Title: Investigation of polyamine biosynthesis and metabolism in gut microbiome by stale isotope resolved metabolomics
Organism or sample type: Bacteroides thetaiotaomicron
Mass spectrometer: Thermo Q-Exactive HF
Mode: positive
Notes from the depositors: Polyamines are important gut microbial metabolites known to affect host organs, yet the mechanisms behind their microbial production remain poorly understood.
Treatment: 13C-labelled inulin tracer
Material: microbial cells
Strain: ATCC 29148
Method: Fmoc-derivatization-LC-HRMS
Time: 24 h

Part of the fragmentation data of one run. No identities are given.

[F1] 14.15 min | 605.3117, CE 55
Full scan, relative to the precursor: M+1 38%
179.086|100%; 59.061|84%; 375.252|67%; 304.865|64%; 375.280|54%;
304.883|53%; 69.013|52%; 513.268|50%; 541.615|50%; 68.102|49%;
118.883|49%; 61.075|47%; 54.937|43%; 66.051|41%; 61.074|38%

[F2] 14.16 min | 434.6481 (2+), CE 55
178.078|100%; 179.086|93%; 180.089|16%; 209.996|12%; 304.878|5%;
60.984|5%; 71.320|5%; 267.042|4%; 60.967|4%; 68.524|4%;
293.785|4%; 131.032|4%; 155.985|4%; 325.503|4%; 97.187|4%;
89.061|4%; 102.708|4%; 123.982|4%; 65.911|4%; 112.598|3%

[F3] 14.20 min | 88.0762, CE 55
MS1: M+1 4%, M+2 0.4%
88.076|100%; 70.066|3%; 56.025|1%; 59.061|1%

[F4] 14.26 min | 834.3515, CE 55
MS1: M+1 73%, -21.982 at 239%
179.086|100%; 203.018|81%; 178.078|71%; 304.879|49%; 67.980|14%;
170.128|13%; 614.704|13%; 773.557|13%; 623.171|12%; 107.925|12%;
63.020|11%

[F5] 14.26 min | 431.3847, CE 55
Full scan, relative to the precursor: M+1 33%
205.809|100%; 304.869|65%; 205.799|41%; 93.070|41%; 83.086|39%;
68.066|37%; 91.955|35%; 128.140|32%; 87.918|31%; 229.855|29%;
62.913|29%; 114.120|28%

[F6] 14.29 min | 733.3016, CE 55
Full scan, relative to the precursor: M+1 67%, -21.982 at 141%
165.071|100%; 179.086|37%; 69.046|31%; 209.251|28%; 178.078|21%;
217.045|20%; 506.013|19%; 144.138|18%; 222.934|18%; 87.932|18%;
240.237|18%; 300.258|17%; 206.951|16%

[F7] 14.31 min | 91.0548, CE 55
91.055|100%; 88.005|15%; 65.039|12%; 52.019|12%; 57.936|7%;
89.002|3%; 60.913|2%; 89.031|2%

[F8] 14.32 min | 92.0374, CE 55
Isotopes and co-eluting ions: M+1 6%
52.019|100%; 65.039|52%; 89.003|45%; 80.898|15%; 60.937|12%;
75.070|12%; 53.039|12%; 67.987|11%

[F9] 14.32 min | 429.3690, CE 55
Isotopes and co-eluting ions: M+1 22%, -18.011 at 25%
69.071|100%; 178.078|100%; 304.870|99%; 81.033|89%; 166.094|86%;
61.037|80%; 349.036|79%; 408.041|77%; 91.058|72%; 397.965|72%;
341.102|71%; 236.778|70%; 205.043|69%; 230.063|65%; 190.096|61%

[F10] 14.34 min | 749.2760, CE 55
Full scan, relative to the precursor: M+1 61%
203.198|100%; 87.092|84%; 304.865|79%; 203.186|68%; 479.808|27%;
513.355|26%; 317.077|26%; 481.939|25%; 256.861|25%; 442.071|25%;
456.710|24%; 222.747|23%; 584.482|23%; 484.488|23%; 90.054|23%;
459.177|23%

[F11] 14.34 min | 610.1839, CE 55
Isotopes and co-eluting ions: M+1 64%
91.058|100%; 167.086|47%; 195.081|42%; 73.048|40%; 268.978|39%;
285.010|27%; 167.056|25%; 114.074|22%; 402.965|21%; 299.062|18%;
283.030|15%; 178.078|13%; 225.043|13%; 239.096|13%; 303.020|11%;
149.045|11%; 128.969|10%; 267.000|10%; 199.006|9%; 179.086|8%

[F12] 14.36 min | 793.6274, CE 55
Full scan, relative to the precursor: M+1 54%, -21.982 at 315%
207.122|100%; 81.019|72%; 304.876|71%; 94.027|55%; 688.014|53%;
204.155|42%; 602.272|40%; 397.424|39%; 345.659|36%; 93.915|36%

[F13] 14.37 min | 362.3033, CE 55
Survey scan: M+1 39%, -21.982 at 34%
179.086|100%; 178.078|34%; 304.869|20%; 333.104|16%; 217.046|14%;
61.015|14%; 167.970|14%; 251.046|13%; 209.240|13%; 199.192|13%;
60.934|13%; 53.977|13%; 227.180|12%; 248.264|12%; 61.003|11%;
60.932|11%; 78.913|11%; 240.033|11%

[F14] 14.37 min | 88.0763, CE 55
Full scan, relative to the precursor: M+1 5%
88.076|100%; 70.066|2%; 68.909|1%; 52.893|1%; 77.920|1%;
77.908|1%; 68.932|1%

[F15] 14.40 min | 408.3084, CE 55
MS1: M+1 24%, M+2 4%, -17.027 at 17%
81.019|100%; 94.027|67%; 179.086|56%; 108.042|29%; 337.070|25%;
178.078|23%; 126.054|22%; 348.137|21%; 61.005|20%; 59.975|18%

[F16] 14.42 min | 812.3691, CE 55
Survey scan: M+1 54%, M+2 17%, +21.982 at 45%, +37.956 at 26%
179.086|100%; 178.078|51%; 180.089|7%; 155.118|6%; 72.082|4%;
204.121|4%; 113.071|3%; 102.055|2%

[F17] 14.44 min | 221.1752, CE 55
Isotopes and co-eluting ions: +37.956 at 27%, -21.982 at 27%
91.055|100%; 138.103|95%; 112.950|60%; 114.087|53%; 169.799|51%

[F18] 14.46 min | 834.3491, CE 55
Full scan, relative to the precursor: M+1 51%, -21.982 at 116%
179.086|100%; 722.271|68%; 178.079|55%; 544.221|50%; 409.007|49%;
96.904|47%; 65.949|45%

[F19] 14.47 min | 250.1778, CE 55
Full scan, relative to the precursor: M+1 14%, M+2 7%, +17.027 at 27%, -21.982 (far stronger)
95.050|100%; 60.958|65%; 162.004|48%; 80.953|46%; 192.959|46%;
74.931|45%; 163.026|44%; 230.993|40%; 90.107|40%; 108.078|39%;
71.957|36%

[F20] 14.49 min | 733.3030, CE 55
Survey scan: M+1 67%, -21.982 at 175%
304.876|100%; 165.070|44%; 669.717|25%; 69.045|24%; 66.004|14%;
476.999|13%; 118.862|12%; 389.167|12%; 164.880|12%; 166.074|12%;
336.350|12%; 66.919|11%

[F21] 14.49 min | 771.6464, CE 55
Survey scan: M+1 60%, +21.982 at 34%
95.086|100%; 81.070|72%; 67.055|57%; 83.086|54%; 693.026|44%;
304.874|41%; 311.062|39%; 58.909|37%; 68.977|36%; 527.389|36%;
66.070|36%; 58.920|35%; 392.314|33%; 238.980|33%; 184.130|33%;
252.978|32%

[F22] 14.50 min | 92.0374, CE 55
52.019|100%; 89.003|45%; 65.039|31%; 65.027|13%; 59.931|13%;
73.029|13%; 63.997|10%; 74.068|10%; 71.044|10%

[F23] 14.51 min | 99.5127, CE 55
58.030|100%; 69.034|55%; 82.066|23%; 71.050|9%; 56.050|8%;
58.066|7%; 72.082|4%; 57.936|4%; 74.108|3%; 92.903|3%;
60.013|3%; 57.046|3%; 75.004|3%

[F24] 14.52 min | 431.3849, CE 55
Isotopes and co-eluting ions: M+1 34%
136.882|100%; 197.108|100%; 81.071|96%; 108.089|96%; 55.073|96%;
392.442|94%; 73.960|91%; 381.733|90%; 167.126|89%; 57.974|89%;
213.770|87%; 251.088|86%; 58.088|84%

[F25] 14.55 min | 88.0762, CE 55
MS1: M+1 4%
88.076|100%; 70.066|5%; 85.911|1%; 54.948|1%; 69.063|1%;
66.051|1%

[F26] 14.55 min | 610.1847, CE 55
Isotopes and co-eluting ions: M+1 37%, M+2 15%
91.058|100%; 285.011|40%; 73.048|37%; 268.978|35%; 167.055|29%;
114.074|19%; 283.030|18%; 402.964|17%; 299.062|17%; 149.045|13%;
472.708|11%; 95.016|11%; 225.043|10%; 547.572|9%; 251.045|9%;
179.086|9%; 432.161|8%

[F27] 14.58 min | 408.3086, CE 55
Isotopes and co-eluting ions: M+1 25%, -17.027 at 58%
81.019|100%; 94.027|74%; 95.086|56%; 119.086|54%; 304.879|47%;
80.936|44%; 209.235|44%; 81.071|42%; 102.049|38%; 360.206|38%;
67.055|36%; 302.873|34%

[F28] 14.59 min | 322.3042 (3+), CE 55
69.071|100%; 206.683|98%; 81.071|97%; 95.086|95%; 83.086|91%;
304.871|80%; 67.055|78%; 109.101|74%; 376.254|57%; 99.276|56%;
336.300|55%; 499.066|49%; 71.197|48%; 139.657|48%; 68.349|47%;
164.494|47%; 651.308|47%; 167.085|47%; 269.818|45%; 93.353|45%;
71.178|44%; 71.086|43%; 107.086|43%; 308.267|43%; 376.220|43%;
80.879|43%; 80.762|43%; 80.815|43%; 292.943|43%; 563.478|42%;
68.371|41%; 80.789|41%; 70.943|38%

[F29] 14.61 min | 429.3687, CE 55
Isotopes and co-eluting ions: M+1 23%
69.071|100%; 207.768|85%; 91.058|73%; 81.071|72%; 92.962|59%;
60.911|59%; 234.805|52%; 289.160|52%; 195.781|52%; 171.014|50%;
60.913|50%

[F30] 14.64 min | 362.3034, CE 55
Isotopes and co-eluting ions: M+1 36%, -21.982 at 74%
304.880|100%; 57.071|31%; 341.143|29%; 321.004|29%; 164.082|28%;
95.086|28%; 79.980|28%; 96.858|27%; 349.012|25%

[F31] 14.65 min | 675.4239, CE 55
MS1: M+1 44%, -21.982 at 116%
304.878|100%; 507.473|45%; 304.681|41%; 153.179|39%; 115.136|35%;
124.911|33%

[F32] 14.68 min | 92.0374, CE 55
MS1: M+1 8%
52.019|100%; 89.003|49%; 65.039|49%; 59.931|15%; 79.945|10%;
64.988|9%

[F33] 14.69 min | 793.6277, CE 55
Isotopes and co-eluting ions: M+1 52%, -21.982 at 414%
81.019|100%; 94.027|72%; 85.077|52%; 179.086|41%; 60.946|39%;
97.010|36%; 681.437|35%; 130.868|33%; 285.345|33%; 526.752|32%;
255.733|32%; 424.791|31%

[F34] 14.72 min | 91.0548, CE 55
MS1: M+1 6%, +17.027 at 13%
91.055|100%; 65.039|18%; 52.019|9%; 88.005|8%; 57.936|4%;
88.975|1%

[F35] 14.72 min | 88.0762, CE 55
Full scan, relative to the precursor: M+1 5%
88.076|100%; 70.066|6%; 58.066|1%

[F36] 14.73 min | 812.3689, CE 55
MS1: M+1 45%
179.086|100%; 178.078|48%; 180.089|6%; 155.118|5%; 72.082|5%;
113.071|4%

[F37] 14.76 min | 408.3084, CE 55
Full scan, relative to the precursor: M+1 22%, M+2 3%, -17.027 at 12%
81.019|100%; 207.233|78%; 94.027|59%; 304.867|49%; 118.047|48%;
65.882|40%; 120.081|39%; 136.074|39%; 66.016|37%; 304.883|36%;
159.049|34%; 95.960|34%; 191.984|34%; 74.937|32%

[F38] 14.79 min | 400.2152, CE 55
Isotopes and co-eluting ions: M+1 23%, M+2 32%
121.967|100%; 120.965|32%; 178.983|25%; 120.978|21%; 134.993|20%;
62.930|20%; 144.982|19%; 137.060|18%; 192.999|16%; 81.071|13%;
143.993|13%; 179.086|12%; 57.071|12%; 146.994|12%; 217.847|11%;
138.988|10%; 103.956|10%; 375.067|9%; 65.934|9%; 126.007|9%;
69.066|8%

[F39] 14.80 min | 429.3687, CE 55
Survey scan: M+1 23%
81.071|100%; 95.086|88%; 119.086|66%; 69.071|57%; 61.070|56%;
57.071|48%; 91.058|45%; 93.070|44%; 61.079|42%; 425.687|42%;
67.055|42%; 375.312|41%; 272.991|39%; 310.387|39%; 81.068|38%;
66.028|37%; 218.989|36%; 342.673|36%; 97.124|33%; 118.982|33%;
58.893|30%; 61.062|30%

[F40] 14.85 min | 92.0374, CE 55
52.019|100%; 65.039|75%; 89.003|36%
